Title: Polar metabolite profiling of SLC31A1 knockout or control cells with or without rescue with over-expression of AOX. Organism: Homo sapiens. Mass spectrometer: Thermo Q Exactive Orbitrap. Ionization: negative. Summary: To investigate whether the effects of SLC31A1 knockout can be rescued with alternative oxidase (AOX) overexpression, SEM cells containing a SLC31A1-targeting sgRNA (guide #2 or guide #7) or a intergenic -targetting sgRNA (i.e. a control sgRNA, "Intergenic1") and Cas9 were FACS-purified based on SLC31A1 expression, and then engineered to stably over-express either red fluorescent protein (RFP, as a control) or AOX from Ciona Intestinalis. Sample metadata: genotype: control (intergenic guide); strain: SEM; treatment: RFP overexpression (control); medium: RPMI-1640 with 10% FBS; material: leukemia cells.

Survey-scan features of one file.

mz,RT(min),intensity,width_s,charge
930.695,17.97,4.1e6,22,-
559.816,17.97,3.5e6,23,1
685.780,17.97,3.2e6,22,1
632.796,17.97,3.2e6,20,-
791.745,17.97,2.4e6,20,-
401.370,17.97,1.8e6,20,1
758.760,17.97,1.5e6,22,1
309.951,17.99,2.2e6,28,-
368.385,17.99,1.6e6,23,-
546.825,18.00,8.6e6,23,1
738.761,18.00,3.0e6,20,1
348.388,18.00,1.8e6,23,2
310.935,18.01,2.8e6,24,-
314.900,18.01,2.5e6,23,-
376.907,18.01,2.4e6,24,-
416.900,18.01,2.1e6,23,-
359.892,18.01,2.0e6,24,1
579.812,18.01,1.8e6,20,-
188.940,18.02,3.4e7,32,1
122.968,18.02,3.3e7,37,-
204.971,18.02,4.5e6,32,-
270.943,18.02,3.4e6,29,1
145.984,18.02,3.4e6,35,-
293.920,18.02,2.7e6,25,-
253.927,18.02,2.1e6,26,-
187.956,18.02,1.9e6,32,1
203.987,18.04,2.8e6,32,-
96.988,18.04,1.5e6,37,-
144.976,18.09,1.9e6,37,-
350.871,18.34,3.9e6,15,1
416.842,18.34,3.7e6,12,1
456.835,18.34,1.9e6,13,1
244.906,18.39,7.8e6,21,1
310.878,18.39,5.2e6,16,1
204.914,18.41,8.4e6,27,1
178.934,18.44,5.0e6,29,1
432.817,18.44,1.6e6,22,1
138.942,18.49,4.2e6,29,-
260.880,18.49,3.2e6,22,1
326.852,18.49,2.6e6,21,1
366.845,18.49,1.7e6,21,1
116.960,18.51,3.7e6,29,-
182.932,18.51,2.7e6,27,1
220.887,18.54,4.7e6,20,1
95.986,18.54,1.7e6,27,-
139.976,18.56,1.5e6,29,-
100.986,18.90,2.9e6,9,-
94.981,19.57,2.5e6,11,-
94.981,19.81,2.6e6,14,-
